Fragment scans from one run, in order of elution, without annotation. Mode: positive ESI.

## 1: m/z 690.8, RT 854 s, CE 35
ProductMz	RelativeIntensity
419.1	5
502.8	7
554.3	10
555.0	22
572.2	12
575.9	29
576.8	27
594.4	8
597.0	100
614.2	12
639.2	4
644.9	7
671.9	21
672.8	36
673.9	6
679.1	10
681.5	5

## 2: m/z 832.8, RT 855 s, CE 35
ProductMz	RelativeIntensity
425.0	9
560.9	12
696.7	100
718.0	6
718.9	11
738.7	17
810.6	8
814.8	6
816.3	5

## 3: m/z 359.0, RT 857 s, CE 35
ProductMz	RelativeIntensity
267.8	14
269.0	16
270.0	23
271.0	13
327.0	12
337.6	7
341.0	100
350.7	6

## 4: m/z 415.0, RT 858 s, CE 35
ProductMz	RelativeIntensity
301.0	16
327.0	100
344.7	9
396.9	9
399.2	5

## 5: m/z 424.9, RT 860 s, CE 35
ProductMz	RelativeIntensity
159.0	100
311.0	5
330.9	17
406.0	5
406.9	15

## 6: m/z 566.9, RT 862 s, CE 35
ProductMz	RelativeIntensity
430.8	100
452.4	9
453.1	16
472.9	12
548.1	8
548.9	21

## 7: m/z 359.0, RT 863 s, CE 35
ProductMz	RelativeIntensity
264.9	4
268.0	10
269.0	19
270.0	28
271.0	5
287.2	4
288.0	6
327.0	6
337.9	6
341.0	100
341.9	7
342.9	5
350.6	5

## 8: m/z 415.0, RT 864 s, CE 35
ProductMz	RelativeIntensity
300.9	17
327.0	100
344.7	8
396.8	9

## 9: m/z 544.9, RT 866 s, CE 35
ProductMz	RelativeIntensity
158.9	10
430.9	100
448.6	5
450.0	4
450.9	13
503.9	4
525.9	7
526.9	35
535.5	5

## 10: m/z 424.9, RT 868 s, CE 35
ProductMz	RelativeIntensity
158.9	100
310.9	8
331.0	17
348.5	4
405.9	7
406.8	15

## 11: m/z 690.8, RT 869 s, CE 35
ProductMz	RelativeIntensity
553.9	10
554.9	29
571.8	4
575.9	24
576.8	24
594.7	5
596.9	100
614.8	10
668.1	4
670.9	7
672.6	39
673.7	5

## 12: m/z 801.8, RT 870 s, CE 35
ProductMz	RelativeIntensity
665.1	25
666.0	19
673.6	5
674.6	10
687.0	100
687.9	96
705.0	10
705.9	10
706.8	6
707.9	5
723.7	5
756.7	6
773.7	7
782.5	8
783.7	59
784.6	23
790.4	14
801.8	10

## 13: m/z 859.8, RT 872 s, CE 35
ProductMz	RelativeIntensity
430.9	9
545.0	5
722.7	31
723.8	35
744.9	54
745.8	100
765.2	16
793.3	5
816.4	11
831.8	23
832.8	52
838.1	34
839.0	9
840.8	24
841.8	23
842.5	43
843.2	36
847.9	9

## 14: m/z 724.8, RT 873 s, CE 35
ProductMz	RelativeIntensity
430.9	46
432.1	6
567.0	6
587.9	27
588.9	47
609.2	15
609.9	70
610.9	100
628.1	7
630.9	15
664.2	7
680.1	12
694.4	6
705.9	26
706.8	48
707.7	16
708.7	7
724.5	7

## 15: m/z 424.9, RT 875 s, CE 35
ProductMz	RelativeIntensity
158.9	100
310.9	8
331.0	18
405.9	8
406.9	19
415.4	5

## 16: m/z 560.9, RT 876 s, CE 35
ProductMz	RelativeIntensity
158.9	28
272.3	24
406.2	7
424.2	11
425.0	73
445.9	33
447.0	100
466.1	24
466.9	93
484.0	8
515.0	8
524.7	15
542.0	74
542.9	81
544.0	8
551.1	38
551.9	36
560.7	16

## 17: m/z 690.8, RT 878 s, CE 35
ProductMz	RelativeIntensity
480.2	5
555.0	46
569.3	5
572.5	12
576.0	39
576.9	42
594.6	11
596.3	27
597.0	100
614.6	7
652.9	6
654.1	6
672.1	33
672.7	34
673.4	13
674.0	10
679.6	10
681.1	7

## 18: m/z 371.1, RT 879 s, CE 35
ProductMz	RelativeIntensity
352.9	10
355.0	100

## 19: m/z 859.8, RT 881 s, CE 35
ProductMz	RelativeIntensity
430.7	6
576.8	6
722.7	21
723.9	32
744.8	32
745.8	100
764.9	15
765.8	6
773.7	4
830.2	26
833.2	8
840.9	22
841.8	34
842.8	7
843.4	34
859.8	6

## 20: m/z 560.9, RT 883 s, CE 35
ProductMz	RelativeIntensity
159.0	28
272.2	26
425.1	65
432.4	11
446.0	23
446.9	74
465.4	11
467.0	100
491.6	13
514.7	9
519.9	8
523.9	11
524.8	9
530.3	16
540.9	9
541.9	61
542.9	83
551.6	57

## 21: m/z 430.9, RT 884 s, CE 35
ProductMz	RelativeIntensity
158.9	100
295.0	19
316.9	13
319.0	11
321.0	14
336.9	20
341.1	40
342.0	75
343.0	54
358.5	4
359.5	11
412.2	9
413.0	19

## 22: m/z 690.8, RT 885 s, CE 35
ProductMz	RelativeIntensity
502.7	7
554.0	9
555.0	31
560.9	4
572.4	5
575.4	10
576.3	53
577.0	25
584.4	6
596.9	100
601.6	5
614.7	12
633.3	7
645.1	5
654.9	6
671.9	24
672.9	66

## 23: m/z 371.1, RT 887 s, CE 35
ProductMz	RelativeIntensity
352.9	11
355.0	100

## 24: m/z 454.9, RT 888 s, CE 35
ProductMz	RelativeIntensity
318.2	5
319.0	9
340.9	12
357.1	6
358.9	10
361.0	24
408.9	4
419.2	9
433.5	6
434.2	10
435.2	19
436.8	100
437.9	11
445.4	11
454.6	5

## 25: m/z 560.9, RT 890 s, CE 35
ProductMz	RelativeIntensity
158.9	18
272.3	12
424.3	17
425.1	40
446.1	27
446.9	63
464.8	9
466.8	100
487.8	8
491.7	7
519.8	10
539.3	10
541.0	12
541.9	42
542.9	62
543.8	28
550.7	23
551.5	35

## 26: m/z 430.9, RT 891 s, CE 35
ProductMz	RelativeIntensity
159.0	100
295.0	14
316.8	21
319.0	11
320.9	17
336.9	22
341.0	30
342.0	88
343.1	51
358.9	4
359.8	8
360.7	5
411.9	5
412.9	20

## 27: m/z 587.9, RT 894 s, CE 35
ProductMz	RelativeIntensity
452.0	10
472.4	5
473.2	28
474.1	43
491.8	6
492.9	22
494.0	9
519.3	7
544.9	20
551.4	6
557.3	7
558.0	6
569.3	45
570.2	55
570.9	100
571.8	5
578.4	7
588.2	43

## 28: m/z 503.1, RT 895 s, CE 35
ProductMz	RelativeIntensity
221.0	9
281.0	100
298.3	7
341.1	9
388.9	7
409.0	7
415.0	26
481.5	5
484.8	22
485.9	5

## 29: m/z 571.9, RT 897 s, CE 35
ProductMz	RelativeIntensity
345.0	5
436.9	15
445.4	9
457.1	4
458.0	16
459.1	100
476.1	7
477.2	4
478.9	26
554.1	21
555.0	44
555.9	10
563.6	15
571.8	4

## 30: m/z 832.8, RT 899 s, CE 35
ProductMz	RelativeIntensity
425.0	7
430.9	8
560.9	11
696.7	100
718.0	10
718.9	18
738.1	5
738.9	18
803.6	5
813.4	20
814.5	11

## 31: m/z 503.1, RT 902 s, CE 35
ProductMz	RelativeIntensity
221.0	7
265.1	4
281.1	100
298.3	4
341.0	8
388.9	7
409.0	10
415.0	27
484.8	25
485.8	7
493.4	8
494.3	7

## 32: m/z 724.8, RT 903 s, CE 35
ProductMz	RelativeIntensity
430.7	21
573.0	10
588.1	30
588.9	39
609.8	63
610.9	100
630.9	12
680.8	7
685.7	7
694.7	8
696.3	8
704.6	7
705.9	17
706.8	38
707.5	9
715.3	9
715.9	7
724.7	7

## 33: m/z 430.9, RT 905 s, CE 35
ProductMz	RelativeIntensity
159.0	94
208.9	7
294.3	8
295.1	15
316.9	20
318.9	9
320.4	5
321.0	18
336.4	5
337.1	20
341.0	39
342.0	100
343.0	58
358.9	7
359.9	12
412.0	9
412.9	17

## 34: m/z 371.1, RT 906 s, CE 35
ProductMz	RelativeIntensity
353.0	10
355.1	100

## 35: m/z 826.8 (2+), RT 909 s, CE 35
ProductMz	RelativeIntensity
544.9	6
560.9	5
689.9	15
690.8	100
707.7	5
712.2	19
713.0	13
732.9	11
808.5	31
810.0	13

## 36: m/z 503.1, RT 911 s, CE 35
ProductMz	RelativeIntensity
221.0	6
281.0	100
298.5	8
341.1	11
367.1	6
388.8	10
409.0	9
415.1	21
472.6	5
481.1	4
484.3	8
484.9	20
485.8	5
493.5	6
494.5	12

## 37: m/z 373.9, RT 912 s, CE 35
ProductMz	RelativeIntensity
158.9	9
279.0	4
279.9	6
331.4	4
353.8	5
354.9	37
355.9	32
357.0	100
358.2	20

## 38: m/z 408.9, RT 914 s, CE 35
ProductMz	RelativeIntensity
158.9	11
293.7	6
294.9	100
315.0	17
390.0	20
390.9	53
391.9	9
400.1	6

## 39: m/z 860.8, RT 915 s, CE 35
ProductMz	RelativeIntensity
430.8	5
610.9	7
723.9	30
724.8	23
745.7	100
746.8	64
759.8	5
764.3	8
766.8	8
782.6	5
811.0	6
817.5	7
825.0	6
833.5	5
841.9	16
842.9	30
843.7	29
845.4	29

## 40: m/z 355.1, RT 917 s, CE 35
ProductMz	RelativeIntensity
267.0	100
284.9	15

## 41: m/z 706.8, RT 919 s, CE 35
ProductMz	RelativeIntensity
572.3	24
573.1	100
574.7	6
580.5	13
581.5	6
594.1	40
594.9	61
611.4	6
612.9	7
614.9	6
632.4	7
657.0	5
665.4	6
672.3	9
678.3	9
689.6	27
690.8	64
691.7	11

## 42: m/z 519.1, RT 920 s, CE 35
ProductMz	RelativeIntensity
281.1	49
383.0	11
405.0	42
422.7	14
425.0	33
425.9	10
462.6	14
477.8	16
479.2	9
483.0	13
496.4	20
500.2	15
500.9	100
502.0	21
503.0	38
508.4	10
510.4	27
518.9	14

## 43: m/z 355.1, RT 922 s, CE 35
ProductMz	RelativeIntensity
267.0	100
284.9	14
339.1	4

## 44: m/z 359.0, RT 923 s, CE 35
ProductMz	RelativeIntensity
268.0	7
269.0	17
270.0	31
271.1	8
327.0	9
341.0	100
342.1	6
343.1	5

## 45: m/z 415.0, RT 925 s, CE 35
ProductMz	RelativeIntensity
300.8	15
320.9	5
327.0	100
344.6	11
396.8	13

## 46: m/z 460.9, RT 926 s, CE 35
ProductMz	RelativeIntensity
191.0	7
323.9	17
325.0	49
332.2	7
346.2	13
347.1	23
367.1	37
401.3	8
403.3	29
417.1	9
419.3	10
425.2	16
429.9	7
442.0	10
442.9	100
444.1	30
451.4	37
460.8	33

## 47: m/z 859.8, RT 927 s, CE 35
ProductMz	RelativeIntensity
576.9	9
587.9	8
722.4	11
723.1	28
724.0	23
744.6	41
745.8	100
762.6	6
765.3	7
771.8	6
778.2	7
783.7	5
815.2	6
839.2	5
841.0	39
841.7	26
842.7	37
847.1	7

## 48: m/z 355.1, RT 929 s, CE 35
ProductMz	RelativeIntensity
267.0	100
284.8	14
339.1	4

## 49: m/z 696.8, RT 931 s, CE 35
ProductMz	RelativeIntensity
560.3	15
561.0	100
582.9	11
602.8	4
652.4	9
678.5	30
679.4	25

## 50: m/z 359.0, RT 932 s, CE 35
ProductMz	RelativeIntensity
268.1	6
269.0	12
270.0	20
271.2	15
326.9	9
341.0	100
342.1	4
358.9	5

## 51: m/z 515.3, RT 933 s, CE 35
ProductMz	RelativeIntensity
175.2	60
225.0	23
242.1	50
257.2	71
274.1	19
341.3	21
378.9	16
400.9	31
421.0	21
422.0	20
480.3	53
481.4	65
492.6	15
496.8	68
497.7	41
498.5	100
505.6	39
506.6	19

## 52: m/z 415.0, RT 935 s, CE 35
ProductMz	RelativeIntensity
301.0	18
320.9	4
327.0	100
344.9	7
396.3	6
397.1	10
398.0	4

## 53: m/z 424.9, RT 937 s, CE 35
ProductMz	RelativeIntensity
158.4	6
159.0	100
310.9	12
330.9	24
406.0	9
407.0	26
408.1	5
415.3	8

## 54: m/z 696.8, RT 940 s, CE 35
ProductMz	RelativeIntensity
560.8	100
582.0	6
583.0	8
652.3	7
678.4	16
679.4	19

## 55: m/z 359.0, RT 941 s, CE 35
ProductMz	RelativeIntensity
265.0	5
268.0	9
269.0	18
269.9	33
271.0	9
288.0	5
327.1	6
341.0	100
342.0	5
350.4	8
358.8	10

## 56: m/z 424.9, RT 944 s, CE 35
ProductMz	RelativeIntensity
159.0	100
311.0	12
331.0	23
406.1	14
407.0	28

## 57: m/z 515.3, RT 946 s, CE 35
ProductMz	RelativeIntensity
158.1	8
175.1	38
225.1	14
242.1	34
257.1	52
271.2	9
274.1	9
341.4	17
367.2	11
368.3	13
385.4	10
401.0	14
420.7	12
480.3	40
481.4	59
497.1	47
498.4	100
505.5	9

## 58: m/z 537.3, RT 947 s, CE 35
ProductMz	RelativeIntensity
381.2	24
476.5	4
477.3	37
519.3	100
520.4	5

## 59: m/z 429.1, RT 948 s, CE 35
ProductMz	RelativeIntensity
293.1	10
315.1	5
318.9	6
341.0	100
358.4	9
411.0	8

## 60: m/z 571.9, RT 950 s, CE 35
ProductMz	RelativeIntensity
344.9	11
437.0	15
444.7	6
445.4	13
458.1	25
459.0	100
476.7	7
478.3	6
479.0	33
512.2	5
528.0	4
529.1	5
553.0	8
554.3	16
555.1	58
563.7	10

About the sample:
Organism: Homo sapiens
Acquired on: Thermo LTQ XL
Sample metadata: treatment: exercise on treadmill; material: sweat; fraction: gel slice D; method: gel loaded with 2ug_Protein; chromatography: Reversed phase; Easy-Spray PepMap 50µm x 150µm, 100Å, 2µm
Title: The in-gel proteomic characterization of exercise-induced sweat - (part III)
